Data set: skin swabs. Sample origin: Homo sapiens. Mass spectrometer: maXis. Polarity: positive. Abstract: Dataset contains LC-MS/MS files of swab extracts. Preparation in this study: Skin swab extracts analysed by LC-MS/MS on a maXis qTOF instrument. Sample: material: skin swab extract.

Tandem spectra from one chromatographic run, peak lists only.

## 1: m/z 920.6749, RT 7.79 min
VS (50-100%):
789.9899, 920.6876
S (20-50%):
481.3662, 565.9545, 677.9815
M (5-20%):
133.0828, 134.0920, 155.1811, 164.9260, 177.1106, 227.9310, 250.9085, 319.9413, 321.9218, 342.9322, 433.9441, 483.3743, 545.9631, 566.9648, 737.4920, 917.5993, 918.6364

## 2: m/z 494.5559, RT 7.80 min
VS (50-100%):
117.0895, 147.0939, 232.1281, 270.3129, 451.2936
S (20-50%):
89.0593, 133.0824, 139.0115, 145.0986, 176.1380, 215.0898, 231.7805, 244.2307, 250.1797, 253.0770, 259.1637, 306.1411, 373.2150, 373.7260, 463.3385, 473.1203, 492.3667

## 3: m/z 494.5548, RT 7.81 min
VS (50-100%):
117.0897, 270.3163
S (20-50%):
89.0637, 133.0873, 152.0901, 175.1271, 233.1717, 242.2738, 251.9278, 257.2487, 268.2948, 317.2118, 327.2148, 429.7181, 437.3383, 441.3698, 454.1216, 456.1207, 467.3136, 484.3497, 492.3648, 492.5526

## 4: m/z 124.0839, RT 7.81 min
VS (50-100%):
124.0851
M (5-20%):
123.0640, 123.0896, 124.0387

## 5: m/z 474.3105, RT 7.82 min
VS (50-100%):
101.0666, 131.0683, 147.1265, 151.1555, 219.1569, 219.1752, 230.1998, 232.1910, 251.0554, 351.9330, 408.3056, 412.1553, 428.3453, 459.3788, 471.3111, 472.2970, 472.7033
S (20-50%):
105.0345, 125.1250, 436.8211, 471.3692, 472.3706

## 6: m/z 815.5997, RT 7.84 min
VS (50-100%):
175.1280, 177.1070, 184.0721, 205.1405, 221.1378, 329.0651, 444.1422, 684.5306, 692.6833, 768.0140, 813.0513
S (20-50%):
225.0381, 255.1613, 341.0923, 432.6792, 438.2387, 464.7932, 489.2232, 519.1324, 553.3214, 640.4396, 812.5842

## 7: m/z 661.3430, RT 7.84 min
VS (50-100%):
103.0741, 541.4132
S (20-50%):
129.1375, 239.0844, 252.0041, 265.1093, 368.7310, 371.2318, 439.2810, 498.3890, 507.3152, 529.1829, 542.3997, 581.4655, 582.3810, 658.4059, 659.4577
M (5-20%):
233.1500, 469.2537, 493.3398, 543.4187, 604.8699

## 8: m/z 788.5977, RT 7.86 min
VS (50-100%):
691.4938, 692.5056
S (20-50%):
89.0581, 91.0953, 133.0829, 177.1080, 704.0577, 771.5801, 772.5852
M (5-20%):
179.1247, 189.1099, 219.1253, 240.1770, 459.3158, 491.3094, 529.2719, 590.4139, 727.5756, 766.4200, 785.5272, 785.9942, 786.9717

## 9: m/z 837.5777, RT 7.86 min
VS (50-100%):
199.1056, 261.1256, 345.0586, 421.2869, 458.3364, 533.2991, 646.6495, 715.4404, 749.5344, 761.7096, 834.6282, 835.0492, 835.5602
S (20-50%):
227.2004, 376.3240, 463.2395, 485.2985, 515.3821, 520.3168, 573.3755, 736.5138, 814.0637

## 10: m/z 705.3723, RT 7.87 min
VS (50-100%):
705.3819
M (5-20%):
152.9925, 179.1428, 184.0721, 196.8623, 255.1693, 270.1526, 327.1848, 343.3253, 375.2400, 391.1932, 428.3375, 443.2910, 585.4265, 585.4620, 586.4540, 598.2330, 626.4823, 680.4080, 701.8828
W (0-5%):
205.1461, 221.1445

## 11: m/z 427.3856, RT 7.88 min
VS (50-100%):
109.1008, 191.1764, 219.2097, 409.3815
S (20-50%):
81.0665, 95.0816, 108.0860, 123.1157, 133.1063, 137.1368, 163.1447, 177.1660, 192.1848, 207.1707, 213.1712, 220.2160, 221.1883, 238.9378, 275.2988, 410.3942, 425.3205, 425.3698

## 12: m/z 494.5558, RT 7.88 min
VS (50-100%):
115.0757, 175.0914, 192.8953, 228.1184, 242.2778, 268.2969, 270.3148, 271.3108, 298.3511, 305.2094, 326.3817, 366.4050, 374.2155, 400.1357, 411.8291, 429.8484, 491.4069, 492.4346
S (20-50%):
371.9784, 373.2852, 435.3203, 490.3492

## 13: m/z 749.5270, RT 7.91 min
VS (50-100%):
749.5258
S (20-50%):
116.1166, 145.1158, 159.1364, 159.9770, 227.2089, 340.1998, 445.3126, 496.1468, 518.3386, 556.1611, 690.0991, 732.4133, 747.5441
M (5-20%):
173.1572, 429.2767, 463.3615, 480.3423, 481.3554, 484.0464, 649.4858, 714.4955

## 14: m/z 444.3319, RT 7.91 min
VS (50-100%):
117.0900, 233.1736
S (20-50%):
97.0996, 115.1128, 173.1506, 173.9991, 175.1332, 176.1340, 191.1739, 231.1896, 242.8470, 246.0979, 287.1229, 299.8049, 347.1902, 373.9652, 384.3271, 385.0950, 404.2284, 425.3800
M (5-20%):
162.1241, 367.2694

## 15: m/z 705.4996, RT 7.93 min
VS (50-100%):
177.1010, 185.1844, 261.1242, 322.2341, 323.2260, 344.0005, 356.0735, 371.1006, 392.2522, 453.3006, 456.3293, 505.2840, 609.3516, 633.4287, 658.3835, 694.7256, 696.0070, 702.4127, 703.4297, 703.4933
S (20-50%):
133.0861, 398.9776

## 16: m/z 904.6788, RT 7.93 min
VS (50-100%):
904.6875
S (20-50%):
173.1688, 191.1318, 282.0131, 437.0251, 744.9813, 796.8325, 847.7158, 901.6701
M (5-20%):
173.1515, 239.0818, 243.2309, 326.9980, 429.0978, 569.2523, 578.7880, 602.4013, 629.4393, 649.9250, 805.1289, 823.5204, 902.6890

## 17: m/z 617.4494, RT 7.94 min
VS (50-100%):
617.4575
W (0-5%):
89.0579, 135.0862, 143.1012, 185.1937, 191.1196, 195.1494, 205.1498, 227.1224, 228.1243, 229.2099, 277.2184, 387.2342, 446.2946, 467.3192, 479.9198, 513.3700, 572.4252, 597.3277, 599.4226, 614.5375, 615.4465

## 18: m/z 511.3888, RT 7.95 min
VS (50-100%):
261.2170, 262.2210
S (20-50%):
319.2610
M (5-20%):
133.0636, 133.0814, 135.0761, 135.0891, 163.1128, 181.9323, 187.1449, 193.1253, 228.1120, 257.2306, 310.2080, 340.1669, 349.9503, 373.1932, 377.3158, 378.3104, 385.2604, 449.2408, 468.0989

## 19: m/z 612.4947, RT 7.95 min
VS (50-100%):
612.4936
S (20-50%):
595.4843
M (5-20%):
137.1312, 157.1299, 161.1144, 167.0432, 177.1124, 183.2101, 191.1343, 242.0606, 243.2309, 271.2584, 283.2659, 307.1426, 347.2053, 497.3915, 519.8937, 540.1907, 568.1566, 570.2368, 582.4565, 610.4075

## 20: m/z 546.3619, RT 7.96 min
VS (50-100%):
244.8404, 298.3522
S (20-50%):
245.1530, 274.8830, 345.1913, 461.2838, 484.2137, 484.7472, 484.9413, 485.3556, 486.9626, 489.2912, 518.2809, 529.9849, 543.3907, 544.3456, 544.3920
M (5-20%):
133.0768, 366.2099, 408.6833, 419.2428, 473.3661

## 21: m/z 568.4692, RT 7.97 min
VS (50-100%):
551.4571, 568.4738
S (20-50%):
89.0577, 117.0871, 133.0864, 164.9223, 177.1122, 409.2577, 552.4487
M (5-20%):
109.0622, 163.1165, 185.1869, 203.1690, 264.7870, 291.2184, 396.2663, 417.2205, 524.6426, 534.6258, 536.3363, 565.4235, 565.5555

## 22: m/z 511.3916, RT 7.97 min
VS (50-100%):
261.2181, 509.3392
S (20-50%):
103.0714, 145.1230, 147.1040, 163.0797, 177.1199, 180.8744, 183.1758, 185.1894, 191.0112, 191.1379, 229.2138, 235.1737, 293.1930, 319.2672, 423.7780, 450.4626, 460.4019, 473.2327, 508.5685, 511.3933

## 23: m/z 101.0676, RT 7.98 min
VS (50-100%):
101.0692
M (5-20%):
100.0720, 100.1099, 100.9993, 101.1060

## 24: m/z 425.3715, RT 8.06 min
VS (50-100%):
425.3770
M (5-20%):
95.0843, 107.0822, 109.0977, 149.1302, 159.1147, 160.1194, 163.1465, 175.1436, 189.1637, 193.1909, 203.1415, 203.1739, 205.1935, 219.2155, 231.1722, 245.1902
W (0-5%):
111.1148, 123.1152, 187.1478, 247.2517, 257.1857

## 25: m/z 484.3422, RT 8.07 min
VS (50-100%):
117.0897, 173.1519, 214.1534, 286.2118, 407.3607
S (20-50%):
80.9471, 101.0603, 101.0908, 109.0952, 115.1066, 190.0480, 191.1724, 203.1670, 233.1995, 284.8145, 299.2615, 309.2260, 317.2639, 425.3678, 443.3753, 459.0298, 462.8601

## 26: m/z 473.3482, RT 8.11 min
VS (50-100%):
117.0903, 175.1306
S (20-50%):
115.1083, 116.1130, 133.0888, 173.1503, 221.1217, 233.1730, 291.2205, 349.2678, 471.1180
M (5-20%):
99.0782, 110.1036, 135.1002, 147.0985, 173.1103, 331.2387, 398.3474, 408.2961, 433.2896, 465.3397, 471.3328

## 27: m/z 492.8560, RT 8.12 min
VS (50-100%):
139.0317, 173.1506, 206.1369, 267.1828, 283.1265, 289.2445, 302.7020
S (20-50%):
103.0362, 117.0829, 162.0270, 207.0962, 242.2840, 258.0035, 307.2084, 313.1970, 371.2420, 378.1875, 387.2224, 435.3153, 458.3047, 487.8260, 489.8167

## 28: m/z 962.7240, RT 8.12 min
VS (50-100%):
962.7344
S (20-50%):
115.1097, 115.1281
M (5-20%):
173.1563, 174.1268, 175.0790, 397.2870, 493.2570, 527.8693, 533.2963, 647.4355, 679.3929, 709.5132, 721.5074, 730.9853, 834.1559, 853.5045, 883.3251, 921.6503, 958.6687, 959.9602, 960.7148

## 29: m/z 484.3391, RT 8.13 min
VS (50-100%):
81.0275, 173.1498
S (20-50%):
80.9517, 115.1120, 175.1385, 189.1605, 203.1782, 214.1536, 226.9750, 228.1387, 231.1958, 243.1818, 279.2258, 289.2304, 311.1247, 311.2122, 347.2733, 377.3216, 429.2766, 449.2659
M (5-20%):
117.0888, 425.3716

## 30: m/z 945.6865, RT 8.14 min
VS (50-100%):
173.1531, 231.1932
S (20-50%):
101.0942, 115.1095, 117.0884, 289.2387
M (5-20%):
174.1592, 215.1640, 227.2361, 235.1826, 249.2105, 251.1877, 290.2380, 293.2409, 318.7919, 326.0242, 365.2897, 522.4093, 532.3599, 779.0766, 829.6043, 928.8568

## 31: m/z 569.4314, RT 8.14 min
VS (50-100%):
261.2198
S (20-50%):
193.1257, 233.1688, 262.2240, 319.2692, 569.4308
M (5-20%):
107.0472, 118.0893, 127.1445, 136.0811, 154.0910, 163.1080, 168.1688, 175.1310, 177.1270, 197.0436, 217.1756, 261.2636, 319.2045, 320.2579, 397.0875, 567.3167

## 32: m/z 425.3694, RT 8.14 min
VS (50-100%):
163.1484, 179.1758, 205.1939, 231.2098, 407.3796, 409.3744, 423.3540
S (20-50%):
109.1004, 121.1011, 191.1886, 193.1966, 203.1814, 205.1561, 206.2077, 246.2034, 247.2108, 251.1785, 271.2042, 271.2372, 343.1927, 398.7925, 408.3656

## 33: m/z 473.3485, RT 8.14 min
VS (50-100%):
115.1095, 117.0877, 173.1507, 175.1306
S (20-50%):
101.0924, 118.0944, 137.1079, 157.1230, 173.2178, 179.0007, 194.9301, 233.1813, 241.0239, 258.9674, 291.2142, 298.1059, 349.2520, 349.2778, 391.2892, 398.8039
M (5-20%):
322.7696, 471.3624

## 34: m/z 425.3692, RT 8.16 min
VS (50-100%):
206.1996, 423.3596
S (20-50%):
135.1162, 149.1282, 173.1097, 187.1464, 191.1751, 205.1968, 213.1625, 217.1937, 231.1738, 395.3681, 396.3591, 407.3553
M (5-20%):
122.1177, 139.1382, 148.1214, 161.1269, 179.1817, 206.1650, 247.2080, 257.2227

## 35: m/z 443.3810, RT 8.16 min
VS (50-100%):
147.1134, 191.1771, 203.1768, 217.1899, 423.3629, 443.3850
S (20-50%):
109.1044, 121.1021, 161.1326, 175.1561, 205.1949, 215.1828, 219.2181, 235.2066, 267.1231, 337.2879, 359.3034, 385.3447, 406.3458, 407.3703, 407.4097, 425.3787

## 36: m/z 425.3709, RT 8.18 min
VS (50-100%):
425.3755
M (5-20%):
121.0996, 123.1126, 131.0889, 135.0777, 147.1141, 189.1612, 191.1843, 205.1970, 219.1739, 219.2020, 220.2184, 231.1723, 247.2055, 257.1936, 271.2080, 423.3586
W (0-5%):
192.1700, 198.2077, 207.2172, 285.2214, 323.2361

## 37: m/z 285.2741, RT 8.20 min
VS (50-100%):
285.2775
M (5-20%):
95.0837, 103.0764, 163.1443, 183.1725, 200.1224, 228.1110, 245.8530, 257.2261, 261.8926, 279.9013, 283.2853
W (0-5%):
200.1393, 211.1702

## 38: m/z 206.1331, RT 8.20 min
VS (50-100%):
188.1272
M (5-20%):
175.1108

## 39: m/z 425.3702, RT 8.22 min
VS (50-100%):
425.3764
M (5-20%):
105.0746, 107.0832, 109.0945, 121.1003, 131.0840, 177.1259, 187.1470, 191.1732, 205.1483, 205.1965, 219.2115, 220.2033, 221.1911, 228.1145, 231.1718, 271.2076, 272.2407, 305.2420, 384.7292, 408.3705, 423.3082

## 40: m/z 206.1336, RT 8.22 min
VS (50-100%):
102.0459, 163.0680, 188.1285
S (20-50%):
133.9702, 171.1183

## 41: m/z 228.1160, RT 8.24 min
VS (50-100%):
228.1166
S (20-50%):
114.0923, 141.9325, 173.0721
M (5-20%):
130.9841, 167.1738, 181.9704, 187.9195
W (0-5%):
145.9488

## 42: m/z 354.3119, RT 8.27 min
VS (50-100%):
331.3022
S (20-50%):
313.2926
M (5-20%):
77.0030, 99.0584, 129.0750, 131.0866, 147.0842, 295.2787, 331.3456, 332.3009, 332.3387, 333.3066
W (0-5%):
85.0445, 101.0382, 111.0637, 115.0552, 121.0794, 141.1639, 149.0983, 229.1198, 296.2858, 349.3157

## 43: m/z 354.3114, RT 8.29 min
VS (50-100%):
331.3027, 354.3159
M (5-20%):
77.0033, 99.0591, 313.2898, 332.3045
W (0-5%):
95.0150, 98.9849, 103.0966, 111.1175, 113.0789, 119.0697, 127.0985, 129.0669, 147.0847, 158.1011, 162.9066, 295.2845, 296.2899, 314.2936, 333.2987, 349.7065

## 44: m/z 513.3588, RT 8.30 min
VS (50-100%):
81.0285, 115.1110, 173.1517, 214.1593
S (20-50%):
76.0795, 116.1121, 117.0913, 175.1315, 231.1968, 233.1745, 234.1748, 255.1529, 387.2635, 427.3102, 485.3478
M (5-20%):
232.2087, 251.1826, 272.2012, 314.1956, 429.2947, 445.3143, 501.3521

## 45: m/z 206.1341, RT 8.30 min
VS (50-100%):
206.1359
M (5-20%):
76.0737, 84.0402, 86.0584, 135.0894, 149.0294, 170.1147, 188.1389

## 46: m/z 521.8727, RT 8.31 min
VS (50-100%):
214.1536
S (20-50%):
133.0865, 173.1521, 174.1536, 190.9087, 233.2633, 251.1868, 270.3179, 272.3195, 272.7048, 282.2875, 289.2395, 290.2378, 301.7337, 312.1708, 358.2708, 359.2581, 380.3294, 380.7980, 422.2625, 445.7515, 510.3728

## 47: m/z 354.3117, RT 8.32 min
VS (50-100%):
331.3000, 354.3144
S (20-50%):
332.3011
M (5-20%):
77.0018, 95.0141, 99.0609, 101.0379, 125.1286, 135.0831, 147.0782, 149.1058, 215.0636, 228.1201, 261.2225, 267.1591, 313.2873, 313.3181, 314.2990, 331.3452, 352.3631
W (0-5%):
198.8586, 331.7748

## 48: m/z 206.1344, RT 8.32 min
VS (50-100%):
206.1372
M (5-20%):
149.0676, 170.1154, 171.1154, 188.1281

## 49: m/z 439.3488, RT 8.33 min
VS (50-100%):
203.1792, 421.3422, 439.3517
S (20-50%):
131.0845, 133.0987, 135.1142, 162.9100, 163.1454, 177.1732, 191.1726, 199.1455, 202.1974, 207.1670, 216.1864, 217.1961, 218.1949, 231.1719, 246.9081, 248.2480, 313.2534, 338.1882, 412.3626

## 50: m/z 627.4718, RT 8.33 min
VS (50-100%):
261.2191
S (20-50%):
262.2210, 319.2614
M (5-20%):
117.0919, 129.0901, 135.0857, 139.0970, 175.1116, 175.1342, 193.1225, 251.1423, 275.1794, 291.2162, 302.2198, 309.2041, 321.2744, 377.3050, 533.8384, 554.3761, 624.7490, 625.3226, 625.4404

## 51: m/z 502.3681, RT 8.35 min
VS (50-100%):
115.1117, 117.0915, 175.1308
S (20-50%):
233.1766, 291.2188
M (5-20%):
97.1004, 101.0959, 115.0728, 173.1480, 195.1225, 254.2547, 284.8112, 285.1559, 299.1114, 301.2637, 333.1292, 349.2597, 407.2993, 477.4023, 483.3371, 484.3951
W (0-5%):
299.0206

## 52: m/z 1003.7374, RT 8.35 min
VS (50-100%):
173.1516
S (20-50%):
115.1112, 117.0938, 175.1312, 231.1953, 289.2330, 347.2800
M (5-20%):
228.1179, 232.1976, 233.1737, 249.2230, 270.1030, 345.1793, 405.3103, 463.3637, 464.3643, 628.9377, 634.1602, 698.8942, 704.6141, 948.6050, 1000.1104

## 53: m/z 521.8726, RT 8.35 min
VS (50-100%):
82.9418, 115.1144, 173.1516, 214.1495, 221.0361, 441.3398, 450.8166, 465.1186, 487.3358
S (20-50%):
191.1287, 213.1127, 243.1691, 262.8798, 313.1586, 334.2677, 390.2534, 406.2632, 459.5426, 486.0648, 503.3480, 505.3348, 518.3699

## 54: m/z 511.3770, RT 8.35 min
VS (50-100%):
115.1104
S (20-50%):
89.0597, 90.9745, 117.0885, 157.1124, 173.1493, 185.1380, 215.1556, 231.1984, 243.1775, 381.8046, 509.3015
M (5-20%):
99.0761, 208.9613, 233.2030, 255.1388, 329.2283, 365.1658, 423.0464, 471.0925, 489.7883, 509.3751

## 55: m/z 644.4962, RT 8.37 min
VS (50-100%):
261.2198
S (20-50%):
166.0882, 215.1459, 627.4724
M (5-20%):
121.0125, 135.0759, 145.1229, 190.1092, 227.1959, 250.1820, 262.2296, 273.1974, 341.7691, 362.2192, 388.8986, 423.2999, 444.7156, 480.2877, 490.7920, 579.6656, 595.8739, 599.7910

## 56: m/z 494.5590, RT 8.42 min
VS (50-100%):
494.5659
M (5-20%):
298.3445, 475.4049
W (0-5%):
80.9444, 99.0822, 101.0680, 191.9010, 210.8741, 228.1185, 270.3129, 288.9134, 319.7910, 322.9114, 413.2874, 419.3898, 449.8455, 450.9710, 467.8355, 475.2180, 476.4065, 492.3656, 492.9126

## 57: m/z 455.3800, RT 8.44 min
VS (50-100%):
109.1003, 196.1520, 217.1930, 228.1179, 413.2664, 436.4225, 455.3819
S (20-50%):
137.1366, 157.1090, 192.1835, 193.1220, 207.1285, 207.2033, 209.1487, 237.1860, 239.1599, 258.2540, 263.1938, 308.2588, 309.1657, 313.2916, 405.3489

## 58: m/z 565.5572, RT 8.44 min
VS (50-100%):
282.2773, 310.3111, 565.5620
M (5-20%):
80.9492, 199.0976, 219.1563, 228.1162, 272.1920, 281.2986, 282.3456, 283.2784, 299.3034, 309.3236, 311.3142, 312.3210, 317.1972, 327.3396, 413.2016, 525.4237, 563.2427, 563.4311, 563.6353

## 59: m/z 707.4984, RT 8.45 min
VS (50-100%):
707.5070
M (5-20%):
329.2003, 408.3036, 577.6274, 704.5719
W (0-5%):
113.0557, 117.0328, 129.1532, 175.1253, 177.1196, 225.1513, 228.1237, 233.1806, 243.1195, 368.2893, 626.4017, 677.4387, 694.4266, 699.9300, 703.5438, 704.0248, 705.4976

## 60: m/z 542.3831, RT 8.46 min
VS (50-100%):
81.0291, 115.1101, 173.1539
S (20-50%):
117.0898, 214.1527, 231.1973, 233.1773, 272.1965, 289.2405, 347.2790
M (5-20%):
95.0840, 159.1238, 174.1552, 175.1358, 185.1316, 191.1664, 255.1690, 331.2563, 366.0538, 372.2294, 429.2816, 447.3110

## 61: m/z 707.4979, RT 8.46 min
VS (50-100%):
707.5024
W (0-5%):
87.0443, 102.0971, 103.0907, 115.0728, 157.1225, 198.1024, 309.1856, 321.1515, 331.1897, 363.7863, 386.6758, 387.2234, 407.2906, 445.2773, 451.0326, 487.3256, 538.3922, 649.3755, 704.5156, 705.0029, 705.5194

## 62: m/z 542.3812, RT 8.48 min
VS (50-100%):
115.1112, 173.1533
S (20-50%):
81.0297, 117.0898, 175.1287, 185.1320, 214.1543, 231.1940, 233.1796
M (5-20%):
115.0770, 116.1124, 174.1557, 243.1748, 272.1999, 347.2791, 369.2635, 371.2414, 387.2227, 429.2792, 445.3167, 485.3467, 487.3228

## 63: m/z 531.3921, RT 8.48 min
VS (50-100%):
115.1102, 117.0901, 173.1519, 175.1324
S (20-50%):
233.1728
M (5-20%):
99.0810, 101.0931, 115.0744, 116.1148, 174.1552, 175.1727, 176.1390, 216.1768, 231.1936, 234.1767, 289.2368, 291.2160, 349.2586, 523.3895
W (0-5%):
301.2242, 377.7980, 528.8145
